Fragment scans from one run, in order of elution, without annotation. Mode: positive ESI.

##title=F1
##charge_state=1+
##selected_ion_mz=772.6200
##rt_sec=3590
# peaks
184.0009	100.00
631.5917	21.14
729.5408	10.66
754.7388	5.59
504.4417	3.29
713.5148	3.18
755.5917	2.67
434.3078	2.45
578.6879	2.38
378.3147	2.09
460.2433	2.05
392.4008	2.04
$$$$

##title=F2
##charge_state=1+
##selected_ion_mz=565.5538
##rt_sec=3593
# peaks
309.2601	100.00
253.2099	42.72
291.2620	39.14
297.2513	35.67
169.1127	26.98
183.1386	22.77
197.1798	22.47
239.1922	20.52
155.1010	20.41
141.0785	18.69
127.1011	12.94
281.2673	11.13
547.4678	10.49
113.0842	9.88
211.2185	8.94
257.2300	8.27
341.4119	4.91
337.3401	4.36
123.1469	4.02
299.2802	3.91
137.0645	3.86
548.5788	3.78
$$$$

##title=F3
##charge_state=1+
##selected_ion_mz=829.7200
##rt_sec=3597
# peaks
184.0174	100.00
811.7421	20.95
688.6819	14.59
185.0196	3.95
630.6330	2.68
$$$$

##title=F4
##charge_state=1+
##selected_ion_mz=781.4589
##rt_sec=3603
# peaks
407.3859	100.00
389.3754	46.73
656.6613	36.67
657.6431	23.54
764.4612	22.40
721.4809	14.06
339.9536	11.54
763.7779	9.84
722.4988	9.04
392.2816	8.80
640.6334	7.09
183.9905	6.67
393.3589	6.06
420.3464	4.27
390.3353	3.71
627.5002	3.33
421.3481	3.17
762.7132	3.17
737.5774	3.08
725.6596	2.60
597.5682	2.47
598.5112	2.06
$$$$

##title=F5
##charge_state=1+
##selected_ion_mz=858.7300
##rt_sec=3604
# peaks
184.0073	100.00
184.9709	15.97
717.7683	15.01
815.6530	11.40
840.7731	9.50
282.9378	8.39
673.5545	6.00
858.7186	5.82
771.5586	5.18
799.6202	4.19
185.9897	3.67
841.6680	3.66
577.5972	3.34
816.6680	3.23
599.5537	2.63
474.3223	2.20
593.5763	2.08
$$$$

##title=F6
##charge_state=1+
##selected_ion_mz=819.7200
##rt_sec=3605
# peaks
184.0131	100.00
185.0014	26.27
801.7560	15.53
634.6253	9.84
695.7340	8.97
463.1954	8.12
186.0135	7.81
673.6843	6.79
760.6536	5.06
800.7814	4.68
678.5611	3.04
464.2877	2.25
696.7004	2.21
481.2761	2.19
802.6588	2.11
$$$$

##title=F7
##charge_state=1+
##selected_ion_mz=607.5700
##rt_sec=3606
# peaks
267.2384	100.00
551.3576	97.19
249.2299	21.87
239.1753	17.82
295.2347	14.19
266.2623	13.30
137.0578	12.56
495.3575	11.04
265.1987	10.92
589.6168	9.16
151.0619	9.09
325.2744	6.40
165.1177	6.29
323.2710	5.02
268.2273	4.62
179.0940	4.01
588.7463	3.99
193.2033	3.65
341.4085	2.89
277.3236	2.62
221.1812	2.20
285.3241	2.16
$$$$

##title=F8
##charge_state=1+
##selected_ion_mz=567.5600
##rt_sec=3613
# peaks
310.2757	100.00
311.2662	63.09
254.2510	48.27
549.4613	43.38
309.2696	41.94
292.2803	38.06
253.1752	37.77
298.2850	37.08
170.2091	31.20
299.2345	27.22
183.0895	23.24
184.1658	22.88
255.2364	22.16
155.1768	20.92
141.1776	19.26
197.2165	18.35
240.1945	17.50
169.1351	17.49
198.1414	17.05
291.3411	16.35
293.3117	16.13
297.3320	15.97
$$$$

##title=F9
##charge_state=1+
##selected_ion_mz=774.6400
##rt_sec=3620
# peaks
184.0185	100.00
731.5328	13.45
633.6188	11.68
390.2538	8.15
756.5800	4.08
185.0261	3.35
385.3387	2.79
589.5599	2.50
$$$$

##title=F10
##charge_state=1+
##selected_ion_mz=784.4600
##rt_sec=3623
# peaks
408.4023	100.00
724.5253	91.99
184.0061	91.80
390.3968	40.97
725.5387	40.09
767.4422	39.21
407.4100	35.45
410.4026	35.38
409.4166	34.33
766.5931	20.02
341.9778	15.97
392.3555	15.88
600.5563	13.49
389.4061	13.21
391.3828	13.13
723.4940	7.46
185.0029	6.64
599.6693	6.62
601.6127	6.32
339.9299	6.02
765.6086	4.76
341.0368	4.11
$$$$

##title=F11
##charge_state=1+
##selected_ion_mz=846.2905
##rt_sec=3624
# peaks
184.0731	100.00
225.0427	72.22
221.0842	70.51
149.0447	42.87
239.0947	41.24
299.0612	34.79
281.0507	21.33
167.0552	16.53
185.0769	11.30
227.0215	6.59
295.1032	5.24
285.0097	4.32
124.9997	4.14
355.0701	3.65
91.0574	3.56
209.0115	3.53
236.0283	2.85
$$$$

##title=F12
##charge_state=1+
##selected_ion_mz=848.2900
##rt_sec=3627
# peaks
184.0731	100.00
221.0842	90.62
225.0426	80.32
149.0446	54.98
239.0947	49.71
299.0613	38.09
226.0428	21.03
222.0843	20.03
167.0551	18.95
223.0800	18.63
281.0499	17.32
295.1024	16.93
227.0373	16.65
240.0951	16.10
301.0586	14.71
241.0916	12.78
300.0614	9.01
283.0485	8.82
296.1026	7.67
282.0509	7.00
185.0765	6.93
91.0574	6.48
$$$$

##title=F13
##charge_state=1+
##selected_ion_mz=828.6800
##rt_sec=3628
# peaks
184.0140	100.00
687.6542	63.18
629.5746	25.83
666.7155	21.14
810.7464	7.86
769.5445	7.79
643.6174	4.39
628.6295	3.55
504.3377	2.57
576.4163	2.55
810.0344	2.01
$$$$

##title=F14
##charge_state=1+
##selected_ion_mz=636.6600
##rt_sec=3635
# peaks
267.2873	100.00
266.2841	97.61
618.6455	56.05
617.6418	44.26
369.3916	40.84
368.3882	23.54
268.2905	20.52
284.2947	17.33
285.2980	16.43
370.3945	13.87
636.6603	5.15
97.1011	3.92
95.0854	3.57
286.3008	3.34
109.1011	3.19
$$$$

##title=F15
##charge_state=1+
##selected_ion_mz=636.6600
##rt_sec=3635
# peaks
617.7016	100.00
618.6407	66.50
266.2599	24.89
267.2601	23.10
369.3939	5.19
284.2739	5.17
285.2763	5.08
268.2542	4.30
619.4794	3.55
368.3904	3.07
$$$$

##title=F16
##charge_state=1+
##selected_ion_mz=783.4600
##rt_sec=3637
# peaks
409.4992	100.00
407.4410	93.51
766.5785	56.93
724.5081	55.22
408.3920	53.52
723.5815	36.72
390.4767	32.57
184.0982	29.83
391.3932	28.54
765.7834	19.59
340.0963	17.13
341.9581	15.38
600.5852	14.69
341.1310	12.43
599.4764	8.53
527.4544	5.81
642.7659	5.07
523.6134	4.81
196.1414	4.25
497.4730	4.23
291.2924	4.13
740.5591	3.95
$$$$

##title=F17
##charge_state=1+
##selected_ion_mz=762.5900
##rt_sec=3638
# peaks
184.0187	100.00
577.5540	35.40
184.9924	22.01
621.6536	18.36
186.0133	8.76
$$$$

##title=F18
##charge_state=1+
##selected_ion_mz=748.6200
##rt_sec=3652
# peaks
184.0060	100.00
364.2317	43.43
385.2397	16.85
607.5778	15.66
730.5362	10.54
184.9821	9.13
563.5521	4.41
390.2618	3.74
186.0212	3.64
705.5638	2.91
605.5771	2.16
731.6873	2.12
$$$$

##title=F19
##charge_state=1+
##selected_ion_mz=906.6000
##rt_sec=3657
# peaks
183.9908	100.00
765.6679	52.98
847.6509	30.54
646.4797	11.85
770.6476	9.38
429.1492	8.96
594.4969	8.33
888.7811	7.97
604.8046	6.84
821.5446	6.50
723.7085	6.45
607.6873	6.41
577.6909	5.80
620.6083	5.65
633.6409	5.14
819.5645	5.05
635.6418	4.84
355.0607	4.64
286.9594	4.10
605.6673	4.07
185.0245	3.82
579.6650	3.26
$$$$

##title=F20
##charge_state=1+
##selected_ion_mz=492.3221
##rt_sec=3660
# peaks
475.3276	100.00
436.2652	18.33
474.4399	15.17
483.7684	8.03
475.9548	6.96
473.5457	4.42
419.2742	4.20
435.3584	2.96
$$$$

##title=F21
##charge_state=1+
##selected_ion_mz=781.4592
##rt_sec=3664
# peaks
407.4001	100.00
389.3899	40.50
764.3077	29.22
339.9962	12.87
721.4824	9.77
722.5295	7.51
656.6644	5.93
640.5966	5.54
657.6426	4.99
393.3608	3.41
392.2765	3.10
627.5463	2.76
184.0674	2.67
420.3066	2.44
390.3049	2.22
$$$$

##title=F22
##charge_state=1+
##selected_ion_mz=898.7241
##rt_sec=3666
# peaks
183.9900	100.00
881.9301	24.45
880.6945	17.29
634.5673	11.01
601.5508	9.78
839.7492	7.62
599.6569	7.15
863.2878	7.10
616.5980	6.40
638.5196	6.00
713.6706	5.78
577.5183	4.99
811.6382	4.75
838.7097	4.22
504.4633	3.66
615.6798	3.10
642.5743	3.05
340.1756	3.03
715.8262	2.83
625.6061	2.50
551.5714	2.34
835.7531	2.29
$$$$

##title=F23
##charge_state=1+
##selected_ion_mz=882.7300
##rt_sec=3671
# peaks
184.0057	100.00
741.7204	50.16
625.4610	33.98
622.5240	21.90
864.6049	14.88
184.9913	14.47
551.4931	13.86
823.6709	12.73
795.5618	10.49
600.5865	8.20
591.6088	7.95
283.0052	7.20
623.5380	6.61
865.6136	6.43
305.9658	6.33
286.9679	5.50
599.6902	4.35
740.8445	3.79
186.0128	3.50
$$$$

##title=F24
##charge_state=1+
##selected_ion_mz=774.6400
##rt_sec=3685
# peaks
184.0176	100.00
731.5390	11.02
633.6019	10.93
390.2691	8.72
756.6201	4.55
184.8971	3.75
589.6265	3.27
385.3025	2.66
$$$$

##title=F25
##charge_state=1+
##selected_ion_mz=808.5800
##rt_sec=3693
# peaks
749.5637	100.00
184.0355	64.70
537.5327	24.01
625.6103	21.70
750.6326	12.90
790.7301	11.80
628.6863	10.39
683.7999	10.30
535.4720	10.29
549.6117	8.35
765.6511	8.34
448.4348	6.63
684.6913	6.16
623.5504	6.12
667.7386	6.02
791.6549	6.02
563.6362	5.40
551.6509	4.97
420.3986	4.79
646.6565	4.57
523.5032	4.36
185.0230	3.84
$$$$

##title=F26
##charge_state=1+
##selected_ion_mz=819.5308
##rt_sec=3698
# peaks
184.0112	100.00
463.3892	84.91
445.4879	36.40
634.6246	24.55
184.9996	19.93
801.6763	13.75
759.6040	13.43
802.5407	12.59
695.6812	12.01
800.8951	11.86
678.6639	11.40
673.7194	11.08
321.9832	9.21
760.6542	9.14
481.2858	6.71
464.0779	5.81
185.9626	4.69
547.4662	3.98
235.8303	3.84
548.5356	3.58
704.5555	2.67
633.3153	2.55
$$$$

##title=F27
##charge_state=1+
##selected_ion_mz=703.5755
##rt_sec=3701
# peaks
184.0426	100.00
685.6187	22.51
364.2452	14.03
365.2604	11.43
340.2977	3.95
339.2935	3.92
$$$$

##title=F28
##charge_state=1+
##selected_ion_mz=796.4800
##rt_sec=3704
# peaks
184.0359	100.00
737.5873	61.38
655.6389	55.62
523.5146	35.57
551.5488	19.14
197.0362	16.61
537.5217	14.84
422.4590	14.78
778.6861	13.93
736.6083	12.92
616.7627	9.81
184.9674	9.11
779.5465	8.92
459.2828	7.12
404.4316	6.92
777.6152	6.34
509.4596	5.71
764.7584	5.37
457.3509	4.86
613.6735	4.81
495.4818	4.46
524.5485	4.43
$$$$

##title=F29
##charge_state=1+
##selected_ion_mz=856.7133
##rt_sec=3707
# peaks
184.0120	100.00
715.7093	18.05
601.4897	9.25
575.4575	8.02
281.1146	5.26
599.5645	4.58
769.5353	4.06
796.6507	3.34
580.5961	3.15
797.6742	2.97
592.5577	2.89
838.8224	2.87
579.6002	2.65
$$$$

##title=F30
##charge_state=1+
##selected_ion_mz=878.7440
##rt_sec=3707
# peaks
603.5541	100.00
579.4603	68.60
861.6511	14.23
819.6790	7.97
580.1344	3.49
878.7396	2.38
467.3528	2.29
604.4503	2.06
$$$$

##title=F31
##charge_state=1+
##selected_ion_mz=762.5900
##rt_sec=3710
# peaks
184.0066	100.00
184.9970	19.38
577.5326	18.95
621.6482	18.74
185.9913	7.01
744.5458	2.05
$$$$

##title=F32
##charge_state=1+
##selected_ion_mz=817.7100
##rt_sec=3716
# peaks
184.0375	100.00
799.7424	16.22
632.6353	12.74
185.0065	5.86
676.7412	4.61
759.6143	4.35
758.6574	3.96
505.3643	3.77
703.6027	3.08
$$$$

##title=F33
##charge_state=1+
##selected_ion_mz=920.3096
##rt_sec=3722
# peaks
369.1516	100.00
295.0956	80.13
221.1077	63.87
861.6700	56.35
903.4333	34.84
784.6126	23.58
281.0832	21.42
206.9983	19.89
443.1519	12.84
860.8705	11.00
737.7213	8.65
835.6829	6.06
582.5562	4.73
902.6324	4.67
901.7239	4.55
299.0749	3.58
736.8441	3.46
679.3489	3.37
190.9743	3.36
663.6615	2.75
517.1512	2.66
267.3116	2.63
$$$$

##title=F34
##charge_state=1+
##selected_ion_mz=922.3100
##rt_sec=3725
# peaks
221.0563	100.00
295.0925	83.59
905.4062	80.42
862.7548	73.49
371.2166	69.73
369.1594	57.18
370.1948	53.27
904.7038	47.17
296.1393	46.51
297.1809	36.77
837.7955	34.84
281.0335	31.81
222.0186	30.93
223.0894	30.66
903.9971	25.07
863.7003	24.28
207.0970	23.62
282.1425	16.39
283.1315	15.27
208.0268	13.28
739.0272	13.05
577.6428	12.82
$$$$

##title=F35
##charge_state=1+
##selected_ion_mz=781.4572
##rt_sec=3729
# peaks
407.3856	100.00
389.3763	50.93
722.5035	50.10
721.4971	43.48
764.4841	31.98
640.5971	27.25
393.2545	26.37
763.7003	25.73
656.6439	22.08
392.2373	21.68
183.9719	16.15
420.3330	15.58
627.5433	12.85
421.4052	12.61
657.7195	12.44
340.0443	12.37
390.3047	10.42
598.5577	10.03
510.5057	9.78
746.8484	7.65
597.5735	7.19
762.8012	7.10
$$$$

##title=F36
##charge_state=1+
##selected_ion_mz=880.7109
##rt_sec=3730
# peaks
184.0175	100.00
821.6647	26.56
605.5961	24.99
579.6056	21.78
739.7692	18.81
604.6129	18.47
621.5718	11.41
581.5648	11.06
607.6317	10.59
863.7846	9.91
793.5953	9.23
580.5657	9.02
862.7108	8.24
578.5139	6.24
603.6945	5.80
286.9680	4.22
820.5914	3.62
594.5611	3.53
577.6155	2.80
624.6349	2.71
795.6771	2.67
583.5533	2.67
$$$$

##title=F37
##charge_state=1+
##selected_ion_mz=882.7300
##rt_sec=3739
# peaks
184.0276	100.00
622.5291	56.15
741.7341	43.80
823.6764	36.94
865.6393	27.59
795.5930	26.68
197.0314	25.05
623.6019	18.97
847.4741	18.13
599.5782	16.38
864.6268	16.36
283.0379	14.49
797.6497	14.31
621.5674	14.01
305.8851	12.16
600.5665	11.79
601.5828	10.76
287.0057	9.96
581.6391	8.62
625.4857	7.85
185.0558	7.54
681.7268	6.98
$$$$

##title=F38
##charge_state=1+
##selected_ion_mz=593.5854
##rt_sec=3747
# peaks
337.2799	100.00
281.2334	74.22
319.3017	56.69
297.2455	44.75
183.1181	37.72
593.5850	36.08
211.1526	34.99
155.0852	34.08
239.1823	33.01
584.9200	30.91
197.1478	30.57
309.2832	30.40
169.1063	29.49
225.1835	28.93
141.1575	28.00
575.5270	19.37
127.0715	17.18
113.1350	12.19
257.1843	8.22
365.4400	4.35
151.1108	4.20
137.0638	4.15
$$$$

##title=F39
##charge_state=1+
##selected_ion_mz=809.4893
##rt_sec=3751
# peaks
435.4437	100.00
417.4361	46.04
792.3766	17.90
339.9594	11.99
$$$$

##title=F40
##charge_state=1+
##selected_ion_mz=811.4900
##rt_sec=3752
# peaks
435.4739	100.00
437.4734	87.84
436.4822	81.35
417.4418	50.05
418.4680	40.01
419.4562	38.67
794.4800	34.30
751.5779	24.88
184.0099	21.75
630.6362	19.69
793.5483	18.73
339.9685	16.28
752.5691	10.83
341.9804	10.46
631.6565	9.59
648.6937	8.49
341.0018	8.43
792.6741	4.86
649.7018	3.89
626.6300	3.85
537.5835	3.74
627.5953	3.44
$$$$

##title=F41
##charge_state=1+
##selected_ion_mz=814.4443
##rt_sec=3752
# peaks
184.0356	100.00
629.6069	98.14
476.4184	85.25
392.2906	54.69
796.7417	37.52
420.3546	25.76
423.4105	24.89
795.7515	16.67
628.6086	14.66
339.3125	13.48
797.7768	13.38
364.2702	9.53
673.5833	9.19
395.3704	8.53
390.3122	8.37
184.9918	8.04
755.5928	8.00
451.5088	7.78
474.4235	7.23
448.4534	7.02
207.9482	6.34
726.6600	5.28
$$$$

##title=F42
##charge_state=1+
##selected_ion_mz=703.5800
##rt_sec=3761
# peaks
183.9995	100.00
685.5692	19.76
364.2162	12.33
365.2381	10.37
340.2610	3.39
339.3405	2.89
$$$$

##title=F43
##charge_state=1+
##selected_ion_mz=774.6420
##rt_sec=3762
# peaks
183.9977	100.00
731.5045	14.66
633.5886	13.38
390.2622	12.08
756.5065	4.52
385.3414	4.40
589.5840	4.10
184.9348	3.71
732.5220	2.63
757.4844	2.21
520.5767	2.17
$$$$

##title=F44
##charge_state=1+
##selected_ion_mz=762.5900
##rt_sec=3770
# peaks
184.0105	100.00
577.5300	48.61
184.9974	19.60
621.6496	13.21
186.0041	7.15
744.7504	2.01
$$$$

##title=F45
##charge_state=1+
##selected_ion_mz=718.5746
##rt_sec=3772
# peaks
184.0320	100.00
577.5535	48.78
700.7153	13.16
478.3214	3.87
185.0183	2.12
$$$$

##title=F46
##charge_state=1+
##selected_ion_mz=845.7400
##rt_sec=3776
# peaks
184.0238	100.00
827.6033	23.00
704.7095	16.06
660.6160	12.63
185.0399	9.05
507.2711	6.37
585.6220	4.22
236.0625	4.15
731.5980	4.02
459.2684	3.58
828.7320	3.32
505.2891	2.91
719.6552	2.75
563.6428	2.33
506.3356	2.11
593.2628	2.11
786.7128	2.04
$$$$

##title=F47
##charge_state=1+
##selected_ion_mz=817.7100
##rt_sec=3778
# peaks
183.9963	100.00
676.7538	33.69
632.5989	18.16
799.7681	17.47
800.7640	7.05
184.9912	6.40
758.5765	6.16
759.5645	5.59
505.3207	3.82
235.9596	3.59
801.7478	2.99
703.4735	2.96
546.4622	2.86
574.6415	2.37
631.6119	2.16
$$$$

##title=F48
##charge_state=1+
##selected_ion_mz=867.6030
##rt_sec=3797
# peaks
867.6038	100.00
661.4366	16.92
551.3276	10.58
495.2644	10.08
684.6600	7.32
607.3897	5.73
184.0730	4.29
146.9815	3.86
511.2603	2.75
599.5002	2.53
567.3231	2.43
643.3514	2.29
699.4164	2.10
808.6523	1.67
623.3858	1.50
755.4809	1.22
683.6539	1.12
587.2918	1.11
663.4525	1.09
417.2155	0.99
439.2021	0.98
723.4907	0.96
$$$$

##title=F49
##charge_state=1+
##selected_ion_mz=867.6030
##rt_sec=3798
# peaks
867.6023	100.00
661.4810	84.62
808.6910	39.04
782.6269	18.90
662.4817	14.81
522.5688	14.21
850.7243	13.89
521.4822	10.13
551.3524	9.80
495.3268	8.56
607.5734	7.48
849.6432	4.93
548.5637	4.72
807.8062	4.61
699.5271	3.22
567.4304	2.58
580.6150	2.53
663.5276	2.50
594.6910	2.48
585.5924	2.45
755.5789	2.40
547.4941	2.38
$$$$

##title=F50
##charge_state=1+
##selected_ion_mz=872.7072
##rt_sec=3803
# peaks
184.0307	100.00
855.8385	18.12
687.6699	12.12
813.6907	6.74
771.6221	5.79
608.5577	5.58
575.6234	5.56
599.6266	5.43
601.6456	5.14
590.5966	3.79
854.7480	3.70
236.0172	3.01
757.6157	2.99
589.7610	2.83
591.6179	2.53
812.8522	2.47
577.6964	2.38
283.1104	2.25
544.5175	2.19
837.3105	2.12
838.0063	2.01
$$$$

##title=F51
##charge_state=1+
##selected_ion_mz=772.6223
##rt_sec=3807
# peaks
183.9990	100.00
631.5944	20.72
729.6270	18.07
772.6296	9.66
754.5518	9.44
600.6111	6.10
755.6915	5.84
578.5535	5.51
459.3531	5.45
713.5403	4.66
433.3259	4.65
434.3964	4.61
460.2888	4.58
194.9898	3.78
730.5187	3.27
504.4391	2.55
184.9130	2.51
$$$$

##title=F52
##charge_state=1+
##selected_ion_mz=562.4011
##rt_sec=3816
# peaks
544.5651	100.00
545.4082	51.03
526.5324	16.18
543.7538	15.36
279.3294	14.86
256.2633	10.31
532.5162	9.68
480.5255	9.47
515.3491	8.33
456.8604	7.85
391.3102	7.77
540.1188	7.54
255.1965	7.54
506.9907	6.98
519.1886	6.89
534.5966	6.89
527.4120	6.21
265.2442	5.74
421.3187	5.71
238.1997	5.63
488.9927	5.38
307.1100	5.26
$$$$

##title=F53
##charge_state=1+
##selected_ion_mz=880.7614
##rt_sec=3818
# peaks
605.5737	100.00
579.4691	43.36
863.7406	13.87
581.5085	13.34
553.4527	6.12
607.4205	3.82
863.1073	2.89
183.9770	2.03
$$$$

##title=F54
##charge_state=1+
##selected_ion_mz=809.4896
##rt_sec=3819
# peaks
435.4282	100.00
749.5002	62.55
750.5468	47.51
417.4019	47.24
183.9905	46.14
792.5119	18.90
339.9432	13.96
537.5114	13.88
791.7706	13.84
625.5640	12.62
538.5476	12.34
536.5579	9.44
626.5614	7.61
684.6904	7.11
685.6751	6.10
628.6318	5.13
550.5337	4.85
535.5132	4.50
790.6683	4.35
549.5419	4.35
523.6035	3.96
629.6933	3.53
$$$$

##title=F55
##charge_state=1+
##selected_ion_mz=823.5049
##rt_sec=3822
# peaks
449.4629	100.00
431.4907	52.34
184.0141	36.08
551.5515	33.45
549.5695	31.91
550.5351	30.96
552.5568	24.95
523.5152	19.87
805.6393	18.64
806.5038	17.60
577.6104	13.98
763.5582	13.15
764.6672	12.15
524.5464	11.75
339.9659	11.24
578.5721	11.07
682.7542	8.03
563.5687	6.29
537.5700	6.15
564.6416	4.80
638.6862	4.68
495.5422	4.40
$$$$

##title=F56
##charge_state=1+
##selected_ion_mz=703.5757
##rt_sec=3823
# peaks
184.0026	100.00
685.5927	19.93
365.2320	12.93
364.2364	12.46
340.3287	3.79
339.2503	2.58
$$$$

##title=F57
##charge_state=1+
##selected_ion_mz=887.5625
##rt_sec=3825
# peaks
283.0187	100.00
184.0731	59.33
605.5493	17.75
281.1722	9.21
602.4445	6.94
185.0771	5.83
282.1739	5.45
265.0082	4.43
627.5323	4.30
604.4669	4.07
95.0857	2.93
628.5313	2.33
109.1005	2.26
601.4476	2.20
203.0512	2.01
$$$$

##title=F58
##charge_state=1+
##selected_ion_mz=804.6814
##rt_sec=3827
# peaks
183.9839	100.00
605.5709	68.26
533.4561	15.42
745.5345	13.44
549.4809	11.46
787.7513	10.70
547.5433	9.11
619.5958	7.80
804.6697	7.69
786.5657	7.29
561.5273	5.91
663.6536	5.80
519.4138	5.80
507.4391	5.44
420.2579	5.39
746.5845	4.08
184.8301	3.42
505.4091	3.33
559.5661	3.33
621.5593	3.28
495.4911	2.85
587.5571	2.29
$$$$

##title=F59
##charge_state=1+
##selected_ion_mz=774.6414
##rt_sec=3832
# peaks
184.0084	100.00
731.5361	14.60
633.5797	10.82
390.2375	10.44
756.5933	5.39
589.6000	4.17
757.6607	3.68
184.9515	3.51
385.2723	2.70
732.5435	2.64
$$$$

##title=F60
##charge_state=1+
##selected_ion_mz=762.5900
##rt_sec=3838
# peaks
184.0294	100.00
577.5579	45.97
185.0157	23.05
186.0548	8.73
621.6472	5.13
744.6437	2.81
$$$$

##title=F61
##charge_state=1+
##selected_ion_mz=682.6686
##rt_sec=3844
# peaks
664.6865	100.00
264.2680	19.14
313.3287	16.91
312.3252	11.05
314.3319	8.54
369.3911	8.01
295.3182	7.56
297.3338	7.12
296.3315	5.98
370.3942	5.41
646.6752	5.41
294.3137	5.21
368.3889	3.91
311.2938	2.92
331.3376	2.92
95.0855	2.54
330.3322	2.42
594.9369	2.31
252.2680	2.13
133.0859	2.09
$$$$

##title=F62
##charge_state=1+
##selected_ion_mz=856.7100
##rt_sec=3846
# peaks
184.0140	100.00
581.5740	52.49
580.5695	39.40
839.7675	26.10
555.5620	24.41
554.4787	20.87
769.5424	12.85
856.7084	12.65
838.9136	11.20
579.5710	9.48
547.4649	8.25
582.5435	8.12
583.5610	7.95
537.5846	7.83
797.6411	7.63
553.5145	7.32
770.5256	6.51
715.7818	5.80
511.4922	5.07
585.5545	5.04
599.5236	3.92
796.7285	3.62
$$$$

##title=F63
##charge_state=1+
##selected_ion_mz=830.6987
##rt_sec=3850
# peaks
689.6964	100.00
184.0210	92.97
813.8032	13.99
771.5390	8.62
668.6936	7.43
559.5457	4.53
573.5035	4.33
631.5823	4.15
812.8073	4.14
575.5825	3.77
521.4624	3.48
549.6132	3.09
533.5198	3.00
545.4750	2.84
645.6191	2.44
647.6954	2.41
561.5416	2.38
585.6005	2.16
$$$$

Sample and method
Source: Homo sapiens
Instrument: LTQ Orbitrap Velos
Preparation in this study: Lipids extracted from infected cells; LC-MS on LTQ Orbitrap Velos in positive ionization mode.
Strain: 2B4
Material: cells
Method: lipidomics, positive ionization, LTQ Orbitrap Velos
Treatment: icSARS-CoV delta ORF6 mutant infection
Dose: MOI 5
Time: 0 h post-infection
Study: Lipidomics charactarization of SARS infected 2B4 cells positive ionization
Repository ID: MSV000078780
